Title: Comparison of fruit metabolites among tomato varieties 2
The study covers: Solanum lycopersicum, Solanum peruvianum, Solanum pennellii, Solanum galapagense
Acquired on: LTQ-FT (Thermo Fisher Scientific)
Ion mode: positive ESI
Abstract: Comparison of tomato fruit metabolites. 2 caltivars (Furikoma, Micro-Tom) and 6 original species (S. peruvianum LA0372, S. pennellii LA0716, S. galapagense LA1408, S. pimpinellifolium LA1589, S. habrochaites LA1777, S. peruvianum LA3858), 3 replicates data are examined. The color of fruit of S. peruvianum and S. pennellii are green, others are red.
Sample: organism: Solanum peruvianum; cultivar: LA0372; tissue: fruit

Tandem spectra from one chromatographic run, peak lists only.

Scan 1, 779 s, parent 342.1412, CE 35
strong (>30%): 180.0879

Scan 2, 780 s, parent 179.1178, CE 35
strong (>30%): 132.9756 151.0557 158.0247 161.0951 166.8869
medium (5-30%): 103.0275 119.1424 121.1399 125.1187 137.1044 138.0711 143.1351 147.1079 162.1251 169.8169
weak (<5%): 135.0973 155.1051 173.8042

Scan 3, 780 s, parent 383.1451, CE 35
strong (>30%): 204.1572 221.1133
medium (5-30%): 366.2578
weak (<5%): 315.0652

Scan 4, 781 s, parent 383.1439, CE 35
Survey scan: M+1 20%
strong (>30%): 204.1048 221.0628
medium (5-30%): 366.1241
weak (<5%): 162.1519 315.0688 365.4368

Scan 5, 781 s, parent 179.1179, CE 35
strong (>30%): 151.0909 158.1473 161.0489 167.0522
medium (5-30%): 133.1036 134.9774 138.0708 143.1181 147.0875 162.0156
weak (<5%): 85.9016 107.1263 108.8536 119.0233 121.0924 123.1208 136.1068 169.8895

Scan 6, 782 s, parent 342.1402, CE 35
strong (>30%): 180.1411
weak (<5%): 273.9911

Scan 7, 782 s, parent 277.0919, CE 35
strong (>30%): 231.2766 232.1968 235.1569 249.1419 259.2423 267.7252
medium (5-30%): 115.1118 137.1699 175.1817 176.1824 185.0462 205.0821 221.2771 233.2440 245.2775 260.1365 269.1898
weak (<5%): 178.2191

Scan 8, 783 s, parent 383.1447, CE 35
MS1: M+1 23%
strong (>30%): 204.1232 221.0996
medium (5-30%): 366.1458

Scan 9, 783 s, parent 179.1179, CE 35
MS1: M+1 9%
strong (>30%): 158.1939 161.0521
medium (5-30%): 119.1287 123.1369 124.9663 133.1105 135.1270 138.1025 143.1487 147.1801 151.0231 162.0265 166.8231
weak (<5%): 95.0867 110.0580 135.9013 156.1820 164.1401

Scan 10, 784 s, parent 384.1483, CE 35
strong (>30%): 204.1545 205.1080 221.0876 222.0576
medium (5-30%): 366.2656 367.1936
weak (<5%): 162.0933 316.0601

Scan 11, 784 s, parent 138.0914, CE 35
strong (>30%): 121.0967

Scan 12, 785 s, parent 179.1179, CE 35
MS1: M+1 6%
strong (>30%): 143.1089 158.0635 161.1700
medium (5-30%): 120.9746 133.0358 138.0175 151.0496 162.0773 169.9114
weak (<5%): 95.1263 123.1596 134.1145 135.1089 164.1962

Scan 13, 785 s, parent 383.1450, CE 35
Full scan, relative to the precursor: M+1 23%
strong (>30%): 204.1490 221.0993
medium (5-30%): 314.9295 366.0148

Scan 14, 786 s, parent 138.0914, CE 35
strong (>30%): 121.0942

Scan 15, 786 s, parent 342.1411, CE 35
strong (>30%): 180.0786

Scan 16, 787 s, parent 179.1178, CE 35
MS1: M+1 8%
strong (>30%): 158.1694 161.1225
medium (5-30%): 125.1677 133.1368 135.1022 138.1513 143.0891 151.0425 156.0923 166.8710
weak (<5%): 97.0331 123.0730 153.1823 156.8170 159.0417 170.1697

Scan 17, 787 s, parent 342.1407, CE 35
strong (>30%): 180.1095

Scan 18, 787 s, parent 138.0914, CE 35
strong (>30%): 121.0924

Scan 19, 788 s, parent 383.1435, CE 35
strong (>30%): 204.1132 221.0438 315.0807
medium (5-30%): 314.0081 365.0885 366.1955
weak (<5%): 162.1337 251.1894 337.1761 374.2537

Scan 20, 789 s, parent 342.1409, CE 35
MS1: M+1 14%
strong (>30%): 180.1327

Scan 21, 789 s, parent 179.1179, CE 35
strong (>30%): 133.1390 137.0448 138.0540 147.0913 157.9899 161.0913 162.1961
medium (5-30%): 119.1077 123.1001 135.0872 135.9879 143.0821 147.8423 151.1802 156.1538 163.8381 167.0579 169.8833

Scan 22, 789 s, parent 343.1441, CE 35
strong (>30%): 180.1137 181.1120
weak (<5%): 228.0728

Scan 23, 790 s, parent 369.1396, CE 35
strong (>30%): 208.0109 328.1991
medium (5-30%): 176.0450 219.1449 223.0702 237.2848 278.9587 293.1134 323.2012 325.0749 327.2023 338.3970 341.1819 350.3423 351.2990 352.2952 359.7227
weak (<5%): 249.1489

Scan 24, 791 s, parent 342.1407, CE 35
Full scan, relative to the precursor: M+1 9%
strong (>30%): 180.1406

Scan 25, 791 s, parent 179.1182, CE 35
strong (>30%): 133.1770 137.1056 151.1668 158.0596 161.1032 162.1540
medium (5-30%): 91.1009 119.1060 121.0250 122.1004 123.1417 135.0825 138.0441 143.1428 147.1001 165.1416
weak (<5%): 105.1256 125.1549

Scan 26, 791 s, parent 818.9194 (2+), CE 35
strong (>30%): 736.5201 777.9593 786.6250 1164.5386
medium (5-30%): 472.2519 665.8346 679.7557 680.4545 688.0115 722.5289 787.4634 801.1689 994.4944 1065.4347 1165.5725 1221.3727 1222.4545 1358.5199

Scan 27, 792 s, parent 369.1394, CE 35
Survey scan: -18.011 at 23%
strong (>30%): 208.1420 328.2450 351.1275
medium (5-30%): 129.9538 174.2222 176.0062 193.0732 237.0754 260.1136 279.2070 295.1234 327.0145 346.0583 347.8787 352.2591 353.0420 359.9826 362.6664

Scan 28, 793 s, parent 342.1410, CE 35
strong (>30%): 180.0860
weak (<5%): 274.0920

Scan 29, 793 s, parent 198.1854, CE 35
strong (>30%): 83.0801 95.0970 107.1026 180.1404
medium (5-30%): 85.0940 96.0808 109.0795 110.1174 135.0881 181.1930
weak (<5%): 91.1109 105.0030 116.1321 119.0899 154.1917 189.2131

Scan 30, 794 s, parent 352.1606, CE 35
strong (>30%): 190.0438
medium (5-30%): 150.0567 172.1148 188.0547 189.0921 334.0749
weak (<5%): 151.0466 170.1262

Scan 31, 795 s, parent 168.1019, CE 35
strong (>30%): 151.0957

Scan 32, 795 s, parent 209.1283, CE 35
strong (>30%): 192.1080
medium (5-30%): 180.1747 191.0831 193.0562
weak (<5%): 162.9214 167.0266 181.0842

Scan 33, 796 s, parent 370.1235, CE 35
strong (>30%): 208.1040
medium (5-30%): 176.0345

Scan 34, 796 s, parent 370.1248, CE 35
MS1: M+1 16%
strong (>30%): 208.1343
medium (5-30%): 176.0704

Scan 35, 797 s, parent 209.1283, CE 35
strong (>30%): 192.1138
medium (5-30%): 180.1031 191.2142
weak (<5%): 181.2227 193.1431

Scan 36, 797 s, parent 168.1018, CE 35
strong (>30%): 151.0677

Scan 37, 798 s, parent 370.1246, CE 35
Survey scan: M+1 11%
strong (>30%): 208.1279
medium (5-30%): 176.0988

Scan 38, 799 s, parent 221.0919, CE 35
strong (>30%): 204.0844

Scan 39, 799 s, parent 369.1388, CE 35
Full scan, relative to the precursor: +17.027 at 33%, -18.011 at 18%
strong (>30%): 208.1877
medium (5-30%): 176.1721 327.3970 350.9980
weak (<5%): 237.0109 328.3742 341.1672 345.0956

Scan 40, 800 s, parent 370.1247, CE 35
strong (>30%): 208.0873
medium (5-30%): 176.0649

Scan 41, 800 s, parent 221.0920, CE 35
strong (>30%): 204.0770

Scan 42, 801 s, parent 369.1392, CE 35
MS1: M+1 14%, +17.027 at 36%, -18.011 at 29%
strong (>30%): 208.2311 237.2320
medium (5-30%): 176.0813 248.3063 254.0660 303.6823 309.1868 323.1513 324.2206 327.2925 328.2872 341.3283 351.2920 359.6845
weak (<5%): 232.1814 297.0004 313.2634 326.3530

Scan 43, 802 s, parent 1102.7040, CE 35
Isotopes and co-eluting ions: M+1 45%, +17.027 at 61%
strong (>30%): 648.2999 665.2502 666.2482 1044.4722 1084.4751
medium (5-30%): 485.3766 486.3070 504.2050 505.1530 607.3940 608.2183 647.3300 746.5480 892.2230 893.2937 989.1196
weak (<5%): 487.3806 971.4246

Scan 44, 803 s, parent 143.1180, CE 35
strong (>30%): 102.0774 125.0880
medium (5-30%): 97.0623 134.1579
weak (<5%): 99.1277 101.0995 119.8692 126.0605

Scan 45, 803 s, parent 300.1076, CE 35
strong (>30%): 138.0779 246.1104 282.1314
medium (5-30%): 120.1597 162.1697 204.1040 264.0751 283.1326
weak (<5%): 140.1301 144.0797 161.1869 180.1267

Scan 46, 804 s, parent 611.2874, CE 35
strong (>30%): 397.2241 398.2316 399.2665 449.2469 450.2012 579.3033
medium (5-30%): 195.1096 196.1910 237.1701 366.2626 367.2124 368.3524 369.3458 370.3268 437.2184 438.2206 448.2375 593.3123

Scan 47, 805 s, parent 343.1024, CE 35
strong (>30%): 181.1895 325.1016 334.2550
medium (5-30%): 132.8229 139.1526 162.9359 253.1371 262.2246 274.0673 275.1581 280.1448 285.3126 289.9910 297.0457 299.2699 301.6871 326.0991 329.0013

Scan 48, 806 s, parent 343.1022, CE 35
strong (>30%): 181.1398 325.0289
medium (5-30%): 139.1836 163.1064 179.9678 253.0030 262.0226 262.7403 268.1973 274.0589 275.1246 283.0891 297.1140 314.3686 322.8331 325.7136 332.0596 333.8227

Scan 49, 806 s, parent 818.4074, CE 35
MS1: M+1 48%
strong (>30%): 679.7961 736.3066 777.7626 786.5296
medium (5-30%): 455.1661 472.2767 665.9581 680.4405 688.0267 722.6029 727.7194 737.0126 744.3152 744.9383 778.5158 800.9500
weak (<5%): 571.2989 808.4072

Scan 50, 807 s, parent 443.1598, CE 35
strong (>30%): 281.1177
weak (<5%): 425.1492

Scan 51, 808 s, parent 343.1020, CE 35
strong (>30%): 181.1196 325.0412
medium (5-30%): 183.0883 187.0510 210.9695 225.9571 253.0237 262.3277 269.1539 274.0971 274.9764 280.7709 296.8579 300.1901 308.8226 322.1327 326.1366 334.3805

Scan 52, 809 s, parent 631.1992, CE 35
strong (>30%): 307.1590 468.9324
medium (5-30%): 428.3611 479.7147 558.4443 606.8852 613.2776
weak (<5%): 436.2493 450.9373 452.0020 471.7759 506.4001 549.4454 577.1232 586.3681 592.5223 599.1816 604.8214

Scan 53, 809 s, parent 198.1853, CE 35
strong (>30%): 83.0927 100.0956 107.1184 121.1368
medium (5-30%): 71.0644 96.1349 105.1149 106.1429 125.1442 138.0564 139.1559 142.1832 163.1673 189.1055
weak (<5%): 82.0984 85.1114 99.0581 119.1059

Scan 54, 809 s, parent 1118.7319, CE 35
strong (>30%): 485.9946 843.1624 1081.8610
medium (5-30%): 502.1176

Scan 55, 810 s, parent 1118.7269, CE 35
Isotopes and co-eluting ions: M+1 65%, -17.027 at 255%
strong (>30%): 523.0781 640.9995 663.9787 813.4185 1001.6567

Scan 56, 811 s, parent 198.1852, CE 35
strong (>30%): 67.0630 79.1071 86.1219 95.1208 109.1259 114.1315 125.1676 128.1277 163.1851 180.1640
medium (5-30%): 82.0692 106.0896 135.1574 137.1136 139.1821 152.0640 153.9231 157.0581

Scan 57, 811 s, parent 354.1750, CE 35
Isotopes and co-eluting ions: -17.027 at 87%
strong (>30%): 174.9273 192.2006 336.1302
medium (5-30%): 139.1026 157.0603 251.0494 265.2498 272.3079 279.1259 296.1521 309.1953 318.2254 330.8864 337.2646 339.1509 344.6809 345.3527
weak (<5%): 181.9885

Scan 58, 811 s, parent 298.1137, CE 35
strong (>30%): 152.0797 166.0863
weak (<5%): 280.1125

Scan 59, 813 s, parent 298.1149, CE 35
strong (>30%): 166.1057
medium (5-30%): 152.1083
weak (<5%): 280.1469

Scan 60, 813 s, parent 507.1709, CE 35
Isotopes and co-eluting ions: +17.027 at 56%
strong (>30%): 183.0493 344.9810 387.0583 489.1553
medium (5-30%): 221.2128 255.1514 283.1234 287.2929 325.8143 377.1447 393.1445 409.1043 416.4270 418.3147 419.4998 441.7945 471.1789 498.9255
